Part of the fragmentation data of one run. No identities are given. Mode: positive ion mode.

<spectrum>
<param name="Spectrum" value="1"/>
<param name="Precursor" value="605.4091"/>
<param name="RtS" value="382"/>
<mz>110.970 155.071 165.085 220.965 227.012 293.040 300.117 330.124 382.952 385.163 448.237 485.174 538.390 603.360</mz>
<height>73 80 75 89 100 93 87 73 73 77 79 80 98 87</height>
</spectrum>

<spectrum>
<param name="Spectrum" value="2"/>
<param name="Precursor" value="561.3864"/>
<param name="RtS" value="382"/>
<mz>174.123 204.101 215.091 293.159 338.234 355.200 365.279 370.804 385.180 400.915 411.763 467.852 557.780 559.568</mz>
<height>78 87 100 69 69 71 73 95 78 71 91 73 71 73</height>
</spectrum>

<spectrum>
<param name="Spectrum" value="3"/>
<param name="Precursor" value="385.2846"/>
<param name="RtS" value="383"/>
<mz>131.085 158.970 167.017 184.888 204.967 207.852 216.987 227.171 255.899 276.165 311.294 325.314 356.029 374.111</mz>
<height>58 61 70 54 62 66 65 68 65 94 100 79 62 61</height>
</spectrum>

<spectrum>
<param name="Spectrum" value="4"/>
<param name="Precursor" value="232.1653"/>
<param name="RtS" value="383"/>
<mz>61.053 79.967 106.044 106.069 129.067 131.087 135.119 147.075 173.903 186.094 202.126 216.138 217.142 223.068</mz>
<height>31 43 38 31 34 31 28 30 40 56 58 100 57 37</height>
</spectrum>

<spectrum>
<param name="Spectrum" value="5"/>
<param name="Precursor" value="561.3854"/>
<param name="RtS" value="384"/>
<mz>145.967 170.094 171.056 180.992 211.148 221.131 267.125 372.073 388.177 444.297 530.129 538.346 558.697 561.392</mz>
<height>19 25 20 27 19 18 23 19 29 24 24 26 22 100</height>
</spectrum>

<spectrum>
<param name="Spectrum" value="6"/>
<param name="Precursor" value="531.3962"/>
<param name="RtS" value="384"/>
<mz>98.105 105.000 115.018 143.016 145.016 145.105 207.095 216.983 217.982 323.654 385.174 386.163 395.007 403.179</mz>
<height>20 72 33 91 27 18 18 57 20 18 100 18 21 31</height>
</spectrum>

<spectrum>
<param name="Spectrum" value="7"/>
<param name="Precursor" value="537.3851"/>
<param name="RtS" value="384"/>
<mz>105.008 123.120 127.071 162.971 198.974 216.986 233.047 234.994 369.213 370.222 385.168 386.176 397.011 403.184</mz>
<height>35 62 34 54 35 100 33 73 35 34 94 50 34 56</height>
</spectrum>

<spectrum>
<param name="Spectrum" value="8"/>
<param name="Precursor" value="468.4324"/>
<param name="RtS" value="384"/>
<mz>102.090 123.116 310.310 311.292 312.298 328.318 329.323 367.950 368.351 369.354 370.354 394.365 412.379 468.439</mz>
<height>17 7 4 76 19 13 5 2 100 23 4 4 2 15</height>
</spectrum>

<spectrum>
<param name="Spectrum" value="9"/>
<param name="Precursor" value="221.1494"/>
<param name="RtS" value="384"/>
<mz>65.941 80.001 91.056 107.049 107.102 109.058 117.072 133.097 135.082 137.087 149.027 160.908 175.112 182.966</mz>
<height>49 47 54 41 58 39 41 100 53 49 51 41 46 40</height>
</spectrum>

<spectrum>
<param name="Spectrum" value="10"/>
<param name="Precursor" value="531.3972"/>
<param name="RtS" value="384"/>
<mz>94.058 101.134 105.003 133.033 143.017 144.012 162.977 177.019 198.979 296.190 327.176 385.163 395.167 496.338</mz>
<height>20 17 100 26 77 19 20 36 20 18 25 39 18 20</height>
</spectrum>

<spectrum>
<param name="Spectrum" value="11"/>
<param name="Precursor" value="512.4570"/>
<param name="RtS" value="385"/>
<mz>70.035 102.092 105.000 115.021 133.030 143.016 161.023 161.045 162.031 246.986 311.286 311.308 312.306 329.214</mz>
<height>12 17 22 61 21 100 20 13 11 11 32 22 11 11</height>
</spectrum>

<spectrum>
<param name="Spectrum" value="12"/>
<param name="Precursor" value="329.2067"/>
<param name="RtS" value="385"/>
<mz>119.111 136.025 136.930 148.937 160.929 162.934 175.052 179.136 180.942 189.021 194.926 209.981 222.979 277.079</mz>
<height>50 54 73 51 57 100 48 50 70 56 47 54 48 50</height>
</spectrum>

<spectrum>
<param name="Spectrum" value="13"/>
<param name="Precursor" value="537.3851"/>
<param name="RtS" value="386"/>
<mz>162.974 163.028 216.979 220.987 223.767 225.143 234.997 253.010 259.179 271.181 369.211 371.191 385.172 403.185</mz>
<height>28 22 71 26 25 23 35 25 24 29 80 24 100 56</height>
</spectrum>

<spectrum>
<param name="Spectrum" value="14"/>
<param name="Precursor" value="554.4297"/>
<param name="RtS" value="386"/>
<mz>102.091 123.115 124.120 128.107 220.165 283.262 284.260 298.314 311.292 313.182 333.126 340.222 340.319 341.319</mz>
<height>27 30 11 10 10 88 17 12 11 18 11 11 100 25</height>
</spectrum>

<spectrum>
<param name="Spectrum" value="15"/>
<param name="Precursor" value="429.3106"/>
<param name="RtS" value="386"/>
<mz>103.099 138.989 145.064 174.081 195.106 197.933 234.993 241.156 253.013 260.244 277.185 283.179 388.860 420.150</mz>
<height>89 68 73 90 68 92 83 84 100 67 87 83 67 95</height>
</spectrum>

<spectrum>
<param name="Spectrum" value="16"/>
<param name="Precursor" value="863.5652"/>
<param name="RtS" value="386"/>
<mz>180.936 216.981 335.145 345.399 349.175 350.170 365.899 520.005 537.395 538.394 539.398 554.387 609.409 795.532</mz>
<height>10 9 19 10 100 23 9 9 66 29 21 10 11 10</height>
</spectrum>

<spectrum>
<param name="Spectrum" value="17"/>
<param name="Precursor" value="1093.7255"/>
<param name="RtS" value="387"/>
<mz>240.956 243.961 409.145 410.154 411.137 478.790 537.387 576.503 577.333 578.329 579.332 580.339 581.317 581.351</mz>
<height>19 10 21 21 23 8 15 8 100 33 58 18 9 12</height>
</spectrum>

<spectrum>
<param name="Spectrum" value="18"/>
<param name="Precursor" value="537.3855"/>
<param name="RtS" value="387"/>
<mz>126.958 138.179 144.966 216.982 234.995 249.728 279.191 362.750 369.202 385.171 386.178 404.194 526.511 537.393</mz>
<height>2 2 5 10 6 2 2 2 7 6 4 2 2 100</height>
</spectrum>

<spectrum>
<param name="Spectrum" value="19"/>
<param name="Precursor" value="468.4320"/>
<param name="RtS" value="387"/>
<mz>87.977 102.092 113.138 123.117 128.105 212.005 278.765 311.295 312.296 313.304 328.327 329.327 368.353 369.355</mz>
<height>10 26 12 9 9 9 9 100 30 13 14 9 82 43</height>
</spectrum>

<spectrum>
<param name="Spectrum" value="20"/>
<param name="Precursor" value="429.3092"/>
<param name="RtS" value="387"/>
<mz>102.089 110.974 158.960 202.153 211.090 223.116 232.212 234.990 251.038 256.186 293.927 299.098 312.297 333.173</mz>
<height>78 89 89 65 80 60 64 82 85 78 71 69 100 67</height>
</spectrum>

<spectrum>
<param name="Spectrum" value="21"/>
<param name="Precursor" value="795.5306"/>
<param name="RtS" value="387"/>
<mz>152.065 216.981 220.170 241.017 250.118 385.162 403.190 419.151 492.108 534.890 535.382 537.357 537.397 795.542</mz>
<height>10 9 11 10 9 10 12 11 12 19 14 10 20 100</height>
</spectrum>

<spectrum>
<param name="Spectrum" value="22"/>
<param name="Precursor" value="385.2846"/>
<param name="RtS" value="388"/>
<mz>58.032 98.871 109.066 147.123 157.975 182.987 189.043 200.938 214.796 233.141 249.124 300.929 324.303 369.357</mz>
<height>67 61 72 60 62 64 62 61 64 62 100 67 60 61</height>
</spectrum>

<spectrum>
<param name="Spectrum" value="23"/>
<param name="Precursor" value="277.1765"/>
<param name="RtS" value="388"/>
<mz>75.910 144.968 149.023 156.884 176.141 185.904 189.112 204.076 216.987 234.990 236.175 241.029 260.935 263.110</mz>
<height>24 23 100 33 17 36 24 25 19 26 14 11 23 16</height>
</spectrum>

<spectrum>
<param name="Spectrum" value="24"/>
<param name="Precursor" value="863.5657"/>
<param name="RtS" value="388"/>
<mz>133.073 237.096 329.138 337.232 349.184 353.282 537.393 537.448 537.972 538.394 539.390 601.358 602.838 860.591</mz>
<height>15 16 25 20 21 18 100 17 16 34 41 16 17 16</height>
</spectrum>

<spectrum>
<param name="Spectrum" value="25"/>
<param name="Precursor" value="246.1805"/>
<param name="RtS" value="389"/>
<mz>160.077 173.085 174.124 189.115 191.900 200.105 203.128 214.119 215.130 216.138 230.154 231.160 232.165 233.175</mz>
<height>3 2 5 5 2 5 4 10 14 22 100 33 9 3</height>
</spectrum>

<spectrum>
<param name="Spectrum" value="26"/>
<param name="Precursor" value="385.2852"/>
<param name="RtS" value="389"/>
<mz>118.066 145.018 189.038 212.994 217.115 233.071 277.112 309.206 310.376 314.115 320.939 353.402 357.710 380.347</mz>
<height>62 51 47 48 53 48 53 100 48 56 47 48 51 56</height>
</spectrum>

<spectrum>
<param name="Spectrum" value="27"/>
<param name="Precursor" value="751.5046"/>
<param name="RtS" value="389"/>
<mz>142.924 219.002 227.039 231.948 237.170 241.076 324.869 385.156 398.881 502.726 578.220 599.363 709.429 744.723</mz>
<height>75 75 67 67 88 66 81 81 73 100 70 75 67 88</height>
</spectrum>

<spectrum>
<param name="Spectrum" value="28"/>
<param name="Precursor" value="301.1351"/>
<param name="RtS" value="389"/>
<mz>114.964 128.956 136.107 172.115 173.179 184.036 184.990 186.094 204.167 212.135 212.236 254.189 261.182 299.207</mz>
<height>31 35 30 37 4 31 36 41 26 30 35 26 9 100</height>
</spectrum>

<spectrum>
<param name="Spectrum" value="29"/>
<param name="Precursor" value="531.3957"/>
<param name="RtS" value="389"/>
<mz>105.000 110.979 135.884 143.018 198.959 216.982 217.982 234.999 254.027 287.698 309.196 385.170 395.009 403.183</mz>
<height>47 26 24 100 29 66 25 35 32 25 32 24 33 33</height>
</spectrum>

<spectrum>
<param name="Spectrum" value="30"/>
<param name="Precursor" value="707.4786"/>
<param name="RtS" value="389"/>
<mz>314.881 354.158 362.962 385.175 522.650 525.276 526.312 533.981 534.372 539.247 541.042 550.364 628.163 707.489</mz>
<height>2 3 3 4 2 3 3 2 3 2 2 3 3 100</height>
</spectrum>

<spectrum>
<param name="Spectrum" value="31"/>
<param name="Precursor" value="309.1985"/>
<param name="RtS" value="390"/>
<mz>107.965 110.974 119.085 123.047 126.952 134.939 146.993 148.129 152.018 177.120 182.997 201.005 219.016 228.108</mz>
<height>39 33 40 54 35 33 35 45 40 39 40 40 100 40</height>
</spectrum>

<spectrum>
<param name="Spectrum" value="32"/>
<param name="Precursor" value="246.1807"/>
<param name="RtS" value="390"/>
<mz>106.060 132.076 148.111 174.124 189.113 200.106 201.112 214.120 215.129 216.137 230.153 231.159 232.166 246.184</mz>
<height>4 4 4 5 4 9 5 7 7 22 100 39 13 74</height>
</spectrum>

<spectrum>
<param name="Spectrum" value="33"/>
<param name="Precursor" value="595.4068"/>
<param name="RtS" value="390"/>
<mz>101.046 198.969 216.981 221.148 234.996 246.199 258.024 306.249 309.204 310.208 311.206 385.177 506.388 537.383</mz>
<height>5 5 5 6 12 5 4 4 100 22 6 5 5 7</height>
</spectrum>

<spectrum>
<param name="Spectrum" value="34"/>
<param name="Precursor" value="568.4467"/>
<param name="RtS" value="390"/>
<mz>61.031 102.091 102.131 123.117 124.123 128.106 139.100 311.292 312.297 368.352 369.354 370.356 395.379 568.455</mz>
<height>3 17 4 19 6 4 3 64 14 100 36 9 6 9</height>
</spectrum>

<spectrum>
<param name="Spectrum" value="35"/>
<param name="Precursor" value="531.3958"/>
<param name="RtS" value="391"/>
<mz>89.001 105.001 107.008 136.111 143.016 144.025 144.975 234.999 291.770 385.168 386.166 403.180 456.279 531.389</mz>
<height>29 49 21 18 100 23 19 32 25 44 21 28 20 40</height>
</spectrum>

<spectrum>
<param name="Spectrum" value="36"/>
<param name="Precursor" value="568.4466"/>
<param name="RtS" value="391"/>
<mz>95.084 101.032 102.091 123.116 311.294 312.296 323.103 328.318 368.352 369.355 370.365 394.367 395.368 568.454</mz>
<height>4 3 11 21 55 10 3 3 100 32 8 4 4 11</height>
</spectrum>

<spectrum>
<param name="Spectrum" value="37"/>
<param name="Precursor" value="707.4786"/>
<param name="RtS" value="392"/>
<mz>198.970 209.915 237.909 290.982 450.815 525.277 536.643 537.401 537.469 538.399 599.368 651.680 658.221 707.486</mz>
<height>9 8 8 10 8 8 8 17 9 13 8 9 8 100</height>
</spectrum>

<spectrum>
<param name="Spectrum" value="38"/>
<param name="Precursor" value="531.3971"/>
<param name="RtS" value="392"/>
<mz>98.109 105.000 111.121 143.015 144.021 148.964 149.061 161.029 198.976 216.175 216.974 234.993 385.165 403.172</mz>
<height>13 100 14 62 16 15 16 16 21 14 20 41 31 14</height>
</spectrum>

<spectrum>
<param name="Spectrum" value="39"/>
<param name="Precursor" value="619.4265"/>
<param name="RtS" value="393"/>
<mz>240.958 242.956 244.960 329.108 345.691 409.147 437.230 481.655 522.130 537.392 577.330 579.331 580.346 606.356</mz>
<height>100 88 37 73 41 56 48 44 40 52 99 47 40 37</height>
</spectrum>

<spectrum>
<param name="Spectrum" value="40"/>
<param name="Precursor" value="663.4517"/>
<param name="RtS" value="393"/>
<mz>132.987 147.111 207.924 248.945 365.210 385.144 495.266 496.248 496.278 551.321 580.615 640.429 661.496 663.461</mz>
<height>5 4 5 4 5 4 6 4 7 5 4 4 5 100</height>
</spectrum>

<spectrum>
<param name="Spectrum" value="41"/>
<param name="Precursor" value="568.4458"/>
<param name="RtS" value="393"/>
<mz>102.093 123.117 132.948 133.086 183.790 240.961 293.115 293.793 311.291 355.335 368.349 369.351 393.903 568.447</mz>
<height>26 13 13 13 18 14 14 14 81 13 100 44 15 17</height>
</spectrum>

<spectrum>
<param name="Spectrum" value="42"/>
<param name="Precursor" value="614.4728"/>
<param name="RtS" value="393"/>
<mz>133.083 159.098 168.158 192.916 216.980 221.134 240.957 261.169 288.069 329.242 369.365 409.146 578.339 587.440</mz>
<height>43 38 28 27 35 30 100 34 27 27 43 44 30 33</height>
</spectrum>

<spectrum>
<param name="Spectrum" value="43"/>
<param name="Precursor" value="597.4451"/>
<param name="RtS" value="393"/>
<mz>117.084 133.087 135.093 149.036 198.970 216.989 234.992 252.993 318.827 386.175 403.171 404.185 537.391 539.260</mz>
<height>46 100 42 45 82 64 70 40 42 60 44 63 55 45</height>
</spectrum>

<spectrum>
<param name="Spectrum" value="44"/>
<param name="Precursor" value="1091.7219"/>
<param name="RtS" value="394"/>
<mz>217.931 240.959 242.959 373.891 409.146 410.148 411.142 412.155 537.398 577.332 578.338 579.336 580.329 581.341</mz>
<height>6 20 16 7 24 7 16 7 12 100 21 74 19 8</height>
</spectrum>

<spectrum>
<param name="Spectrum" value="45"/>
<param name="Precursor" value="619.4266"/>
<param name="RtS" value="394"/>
<mz>105.085 205.959 240.962 242.961 366.207 372.265 385.165 409.144 437.231 506.288 537.386 547.304 579.316 602.744</mz>
<height>42 39 100 50 41 42 63 63 38 41 44 41 47 47</height>
</spectrum>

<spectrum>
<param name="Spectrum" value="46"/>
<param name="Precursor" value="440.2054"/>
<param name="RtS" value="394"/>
<mz>91.991 136.061 166.019 167.025 168.034 169.038 198.996 199.833 200.006 201.009 202.001 254.016 256.015 272.025</mz>
<height>3 5 4 21 23 5 5 3 100 6 8 10 3 14</height>
</spectrum>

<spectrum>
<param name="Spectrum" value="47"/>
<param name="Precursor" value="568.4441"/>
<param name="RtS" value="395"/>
<mz>102.092 104.963 109.101 123.117 124.128 128.112 243.150 310.909 311.296 368.356 369.348 394.184 409.106 566.377</mz>
<height>42 36 29 26 33 28 36 28 98 100 71 27 28 29</height>
</spectrum>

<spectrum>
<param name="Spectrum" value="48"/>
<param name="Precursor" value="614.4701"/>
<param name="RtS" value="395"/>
<mz>110.978 125.068 180.941 184.141 234.991 240.961 259.085 271.090 309.157 409.143 447.263 486.226 487.952 577.319</mz>
<height>33 33 60 37 36 100 38 37 34 36 37 34 37 41</height>
</spectrum>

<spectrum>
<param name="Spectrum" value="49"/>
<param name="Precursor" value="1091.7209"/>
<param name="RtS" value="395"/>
<mz>240.958 242.953 368.053 369.195 409.146 410.156 411.146 412.147 466.763 577.333 578.330 579.331 579.390 580.333</mz>
<height>31 14 7 7 37 9 24 6 6 100 33 40 7 18</height>
</spectrum>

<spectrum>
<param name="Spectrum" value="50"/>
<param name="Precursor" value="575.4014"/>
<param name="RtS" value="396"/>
<mz>126.101 168.937 170.936 240.956 253.903 282.188 317.386 336.735 393.198 393.227 394.208 409.176 525.018 527.822</mz>
<height>60 76 64 100 75 63 63 63 65 83 59 61 61 60</height>
</spectrum>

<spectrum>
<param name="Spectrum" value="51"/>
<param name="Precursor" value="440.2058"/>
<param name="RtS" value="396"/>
<mz>111.962 134.078 137.016 151.008 167.026 168.032 188.150 198.994 200.007 201.010 203.008 207.961 216.995 254.018</mz>
<height>15 15 16 23 22 38 18 19 100 24 15 16 17 23</height>
</spectrum>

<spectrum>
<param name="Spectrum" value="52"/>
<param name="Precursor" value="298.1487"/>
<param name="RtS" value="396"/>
<mz>95.084 108.053 123.083 133.100 136.049 137.051 168.077 196.070 197.116 198.090 199.066 212.073 214.991 242.089</mz>
<height>49 52 72 55 90 51 52 54 49 57 75 87 50 100</height>
</spectrum>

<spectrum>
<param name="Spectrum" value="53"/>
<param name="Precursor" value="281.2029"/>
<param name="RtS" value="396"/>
<mz>96.085 104.955 123.106 135.918 149.022 157.096 184.106 196.106 205.024 205.049 206.097 210.134 225.136 249.033</mz>
<height>26 32 23 27 100 26 30 29 39 29 26 31 36 24</height>
</spectrum>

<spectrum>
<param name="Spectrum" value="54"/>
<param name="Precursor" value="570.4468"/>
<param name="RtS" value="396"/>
<mz>123.112 133.089 149.129 186.923 203.107 215.132 225.151 226.150 252.136 309.206 311.295 354.353 407.148 444.775</mz>
<height>100 64 67 67 78 65 67 64 62 65 71 64 75 68</height>
</spectrum>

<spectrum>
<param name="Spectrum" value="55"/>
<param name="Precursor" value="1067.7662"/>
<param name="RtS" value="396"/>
<mz>275.092 313.179 314.184 314.927 315.186 430.771 468.261 537.395 539.399 551.361 553.387 554.389 555.388 1048.980</mz>
<height>14 67 37 11 20 12 11 40 17 13 100 64 27 11</height>
</spectrum>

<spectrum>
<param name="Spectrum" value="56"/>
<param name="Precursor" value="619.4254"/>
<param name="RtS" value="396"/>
<mz>128.926 162.990 168.936 206.117 222.994 240.960 242.960 385.174 409.144 411.135 412.139 577.338 579.341 619.418</mz>
<height>30 31 32 35 31 100 59 42 56 48 33 54 38 52</height>
</spectrum>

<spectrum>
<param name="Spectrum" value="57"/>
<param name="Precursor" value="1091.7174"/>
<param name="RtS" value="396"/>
<mz>240.957 242.957 409.145 410.163 411.141 558.848 575.423 577.330 578.338 578.468 579.328 580.329 581.346 585.763</mz>
<height>17 14 46 14 10 7 6 100 42 6 53 20 9 7</height>
</spectrum>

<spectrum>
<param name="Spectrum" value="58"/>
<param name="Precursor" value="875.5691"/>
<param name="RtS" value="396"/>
<mz>115.013 189.127 351.974 358.226 361.175 362.179 453.380 488.314 523.387 529.951 537.393 538.396 539.406 540.398</mz>
<height>7 31 7 8 72 22 7 7 8 8 100 33 18 9</height>
</spectrum>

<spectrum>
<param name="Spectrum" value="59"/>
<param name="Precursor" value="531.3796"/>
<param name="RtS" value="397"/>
<mz>45.041 105.000 143.015 144.064 198.970 216.980 217.985 234.991 293.916 349.178 385.164 403.183 529.439 531.385</mz>
<height>2 9 12 3 3 8 3 4 3 2 5 3 2 100</height>
</spectrum>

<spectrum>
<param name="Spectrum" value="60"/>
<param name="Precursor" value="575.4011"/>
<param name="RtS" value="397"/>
<mz>146.008 168.940 224.948 240.956 242.949 260.064 264.759 282.091 284.917 317.202 409.141 434.381 573.416 575.406</mz>
<height>21 43 32 36 32 18 18 20 21 24 25 22 17 100</height>
</spectrum>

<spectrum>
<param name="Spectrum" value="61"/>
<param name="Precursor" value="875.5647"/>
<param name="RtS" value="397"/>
<mz>189.122 231.927 238.293 271.043 317.092 359.218 361.179 361.742 362.177 369.210 385.165 537.394 538.398 539.409</mz>
<height>9 8 9 9 8 8 67 7 30 10 8 100 45 15</height>
</spectrum>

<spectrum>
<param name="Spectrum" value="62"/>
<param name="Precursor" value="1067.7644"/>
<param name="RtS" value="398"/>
<mz>165.162 272.185 313.180 375.190 442.797 537.397 538.403 551.364 551.411 553.024 553.385 554.389 555.379 555.406</mz>
<height>11 11 63 13 11 29 11 13 11 11 100 26 44 22</height>
</spectrum>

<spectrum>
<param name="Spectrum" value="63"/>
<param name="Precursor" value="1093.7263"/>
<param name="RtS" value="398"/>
<mz>240.958 242.960 409.145 410.141 411.146 412.142 538.390 577.332 577.404 578.338 579.332 580.339 581.310 581.344</mz>
<height>33 14 52 10 39 10 9 100 10 51 89 31 11 11</height>
</spectrum>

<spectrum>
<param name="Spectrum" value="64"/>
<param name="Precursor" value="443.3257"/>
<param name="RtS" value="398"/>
<mz>150.135 173.137 198.979 216.987 234.986 251.051 261.131 263.129 268.816 290.986 305.278 311.169 409.888 439.769</mz>
<height>79 79 83 71 79 97 71 83 76 71 72 71 100 88</height>
</spectrum>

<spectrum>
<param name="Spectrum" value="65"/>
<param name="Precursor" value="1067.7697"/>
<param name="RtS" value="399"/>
<mz>139.149 206.008 313.181 314.184 515.331 538.395 539.392 549.305 551.391 551.422 553.383 554.388 555.378 556.366</mz>
<height>13 15 91 15 12 17 14 12 25 18 100 40 19 19</height>
</spectrum>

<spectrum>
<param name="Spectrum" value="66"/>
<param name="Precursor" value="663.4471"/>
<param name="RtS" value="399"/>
<mz>216.989 224.984 287.162 312.132 401.222 453.940 462.670 471.147 495.261 551.316 552.329 596.608 608.410 616.307</mz>
<height>49 45 44 57 63 53 49 48 58 100 75 53 67 64</height>
</spectrum>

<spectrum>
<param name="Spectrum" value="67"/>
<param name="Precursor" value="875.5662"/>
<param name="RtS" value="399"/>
<mz>158.965 203.888 215.798 226.949 259.173 269.887 272.832 313.833 315.213 355.283 361.177 417.202 537.396 538.386</mz>
<height>38 31 30 28 28 32 30 31 28 29 87 30 100 66</height>
</spectrum>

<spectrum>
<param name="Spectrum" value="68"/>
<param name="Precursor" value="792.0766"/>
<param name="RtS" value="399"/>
<mz>235.001 366.193 387.150 403.174 417.226 450.292 450.795 534.389 534.892 535.390 536.404 538.415 565.211 731.398</mz>
<height>34 56 37 36 40 95 61 100 73 85 39 37 32 35</height>
</spectrum>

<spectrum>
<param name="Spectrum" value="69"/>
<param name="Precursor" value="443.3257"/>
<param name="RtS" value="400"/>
<mz>77.024 119.079 162.976 172.112 176.030 180.982 200.006 207.835 216.983 241.026 311.253 319.845 428.316 443.331</mz>
<height>3 3 3 3 3 3 3 3 3 3 3 3 3 100</height>
</spectrum>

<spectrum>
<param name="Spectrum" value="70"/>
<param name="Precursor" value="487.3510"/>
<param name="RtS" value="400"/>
<mz>152.163 154.129 162.059 182.941 188.139 224.149 226.090 241.103 241.165 251.123 265.160 317.096 426.942 487.357</mz>
<height>10 9 8 8 8 10 7 8 9 8 7 10 9 100</height>
</spectrum>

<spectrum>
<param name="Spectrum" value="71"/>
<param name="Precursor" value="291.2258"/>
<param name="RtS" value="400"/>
<mz>95.053 112.939 133.100 145.914 163.105 179.106 180.118 183.834 186.121 193.101 235.179 247.124 249.193 279.853</mz>
<height>25 40 38 26 28 100 29 32 28 26 34 28 35 27</height>
</spectrum>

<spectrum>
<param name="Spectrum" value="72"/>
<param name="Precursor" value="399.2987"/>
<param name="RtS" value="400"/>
<mz>95.013 109.099 122.099 144.961 145.102 196.108 212.071 217.105 225.151 312.206 322.109 381.897 396.091 397.474</mz>
<height>100 74 81 76 79 79 76 77 84 74 79 92 76 71</height>
</spectrum>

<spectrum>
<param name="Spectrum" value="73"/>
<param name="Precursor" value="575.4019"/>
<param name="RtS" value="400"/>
<mz>109.102 168.938 198.931 202.104 240.960 242.093 271.718 329.257 409.136 432.677 441.926 486.653 510.445 575.410</mz>
<height>6 9 8 7 11 7 9 8 7 8 8 8 7 100</height>
</spectrum>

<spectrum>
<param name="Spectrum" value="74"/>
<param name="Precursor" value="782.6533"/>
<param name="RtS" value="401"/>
<mz>143.019 265.183 269.221 297.174 329.113 358.215 526.401 537.312 537.393 538.397 539.408 715.406 779.563 779.686</mz>
<height>48 23 26 25 24 25 39 23 100 41 23 34 26 25</height>
</spectrum>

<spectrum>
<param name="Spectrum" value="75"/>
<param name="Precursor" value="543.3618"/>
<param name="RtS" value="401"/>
<mz>101.058 150.916 160.986 162.937 164.924 180.938 245.010 263.029 275.075 331.153 385.175 409.142 540.381 540.755</mz>
<height>30 30 37 35 29 34 34 32 29 28 32 36 100 34</height>
</spectrum>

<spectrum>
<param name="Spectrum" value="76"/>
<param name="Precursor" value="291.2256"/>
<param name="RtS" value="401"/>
<mz>94.060 107.071 119.081 130.079 139.036 151.124 163.153 179.105 179.957 180.108 213.032 233.164 249.183 261.118</mz>
<height>42 52 42 52 46 54 49 90 41 61 50 51 100 41</height>
</spectrum>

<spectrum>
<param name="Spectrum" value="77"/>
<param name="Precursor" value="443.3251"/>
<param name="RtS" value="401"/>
<mz>147.065 180.102 189.156 216.991 242.078 246.136 253.013 253.095 318.163 334.154 368.324 385.171 441.290 443.330</mz>
<height>16 21 18 20 18 19 22 23 18 18 17 25 19 100</height>
</spectrum>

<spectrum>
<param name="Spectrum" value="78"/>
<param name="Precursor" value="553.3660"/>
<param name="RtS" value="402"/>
<mz>202.106 232.913 250.962 267.182 275.121 296.337 313.138 313.181 335.141 345.137 496.329 513.295 550.622 551.325</mz>
<height>56 40 38 38 49 43 50 100 42 50 46 45 79 62</height>
</spectrum>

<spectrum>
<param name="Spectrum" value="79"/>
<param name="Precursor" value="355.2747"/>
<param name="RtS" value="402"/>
<mz>120.089 123.122 169.892 203.871 233.098 238.087 239.126 240.946 244.135 251.934 259.243 337.181 338.158 355.279</mz>
<height>17 16 25 15 15 17 15 18 15 16 20 18 16 100</height>
</spectrum>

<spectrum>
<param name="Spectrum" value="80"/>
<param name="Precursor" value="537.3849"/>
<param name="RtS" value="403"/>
<mz>109.102 144.965 146.957 216.983 217.992 234.992 236.989 254.005 353.716 369.201 385.173 386.169 504.444 523.943</mz>
<height>39 37 42 96 38 98 35 39 35 100 79 41 36 39</height>
</spectrum>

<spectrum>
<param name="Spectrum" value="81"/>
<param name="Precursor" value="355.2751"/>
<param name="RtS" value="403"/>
<mz>113.081 126.954 136.025 159.103 176.080 210.125 247.922 264.840 267.158 285.175 292.121 294.261 338.942 355.280</mz>
<height>43 51 38 41 51 52 34 40 41 40 41 51 39 100</height>
</spectrum>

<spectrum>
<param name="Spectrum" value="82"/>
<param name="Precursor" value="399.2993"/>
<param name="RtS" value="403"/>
<mz>111.046 148.083 168.091 184.112 192.146 202.119 212.100 232.164 233.153 238.167 257.985 270.084 383.283 385.175</mz>
<height>92 70 78 78 70 98 100 88 78 88 74 84 84 70</height>
</spectrum>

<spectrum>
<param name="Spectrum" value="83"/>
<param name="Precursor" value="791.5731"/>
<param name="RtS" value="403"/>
<mz>216.987 234.992 366.197 385.168 386.171 450.283 450.796 451.818 534.385 534.884 535.391 535.880 536.395 537.394</mz>
<height>29 34 23 66 22 45 49 20 100 36 60 25 35 19</height>
</spectrum>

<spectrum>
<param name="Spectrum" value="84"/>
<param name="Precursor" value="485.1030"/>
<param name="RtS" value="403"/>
<mz>117.087 135.112 147.092 207.032 215.181 241.982 266.027 318.263 388.224 398.218 410.154 442.181 465.805 469.321</mz>
<height>86 80 72 90 76 84 84 74 74 100 90 90 78 92</height>
</spectrum>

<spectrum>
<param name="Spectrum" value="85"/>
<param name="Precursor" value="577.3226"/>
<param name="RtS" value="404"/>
<mz>178.096 178.931 198.931 198.951 240.950 242.959 246.167 277.941 396.139 409.145 527.000 575.370 575.390 575.421</mz>
<height>51 51 48 52 83 87 54 51 48 100 54 59 54 48</height>
</spectrum>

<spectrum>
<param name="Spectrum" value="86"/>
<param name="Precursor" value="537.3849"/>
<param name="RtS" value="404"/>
<mz>108.120 121.068 150.049 198.975 216.983 234.999 252.996 369.208 372.419 385.171 386.178 403.183 405.180 489.040</mz>
<height>20 22 21 52 75 40 33 100 24 32 43 46 23 21</height>
</spectrum>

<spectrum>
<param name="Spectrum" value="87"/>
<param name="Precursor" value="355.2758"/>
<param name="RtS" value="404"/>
<mz>97.043 101.884 106.071 144.954 165.034 192.176 214.857 224.104 238.130 252.080 296.296 338.282 338.333 355.275</mz>
<height>25 28 32 26 25 23 30 39 25 34 24 26 24 100</height>
</spectrum>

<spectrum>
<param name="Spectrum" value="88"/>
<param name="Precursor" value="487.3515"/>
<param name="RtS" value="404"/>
<mz>95.080 107.084 119.055 122.071 126.034 134.941 160.895 214.079 234.054 267.170 312.294 323.097 485.297 487.356</mz>
<height>10 8 9 13 10 11 8 8 9 12 8 8 8 100</height>
</spectrum>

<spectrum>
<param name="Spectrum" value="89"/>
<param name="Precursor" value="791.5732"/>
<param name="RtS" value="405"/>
<mz>234.996 366.198 385.171 450.290 450.789 451.290 451.783 534.380 534.888 535.379 537.384 538.401 625.387 731.393</mz>
<height>13 11 20 53 16 16 14 100 40 17 16 15 11 13</height>
</spectrum>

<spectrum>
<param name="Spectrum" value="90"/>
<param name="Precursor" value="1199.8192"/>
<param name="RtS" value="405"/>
<mz>113.931 273.875 345.921 460.822 485.148 487.720 490.736 536.924 537.393 538.394 539.390 553.380 685.440 686.457</mz>
<height>6 7 7 6 7 6 5 6 100 42 18 9 29 11</height>
</spectrum>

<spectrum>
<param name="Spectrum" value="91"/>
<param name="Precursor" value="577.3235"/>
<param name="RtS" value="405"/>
<mz>105.073 145.100 149.124 168.938 184.036 240.958 242.959 243.958 321.181 409.162 411.144 557.536 573.372 575.418</mz>
<height>25 27 25 57 37 100 55 25 31 31 27 27 27 28</height>
</spectrum>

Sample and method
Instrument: maXis
Study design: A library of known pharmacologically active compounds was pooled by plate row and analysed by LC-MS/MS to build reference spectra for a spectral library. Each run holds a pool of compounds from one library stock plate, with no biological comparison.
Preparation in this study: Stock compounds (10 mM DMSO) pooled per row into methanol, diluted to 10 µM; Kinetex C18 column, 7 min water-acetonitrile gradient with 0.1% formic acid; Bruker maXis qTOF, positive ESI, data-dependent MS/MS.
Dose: 10 µM
Extract: methanol
Run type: standard
Title: NIH Pharmacologically Active Library
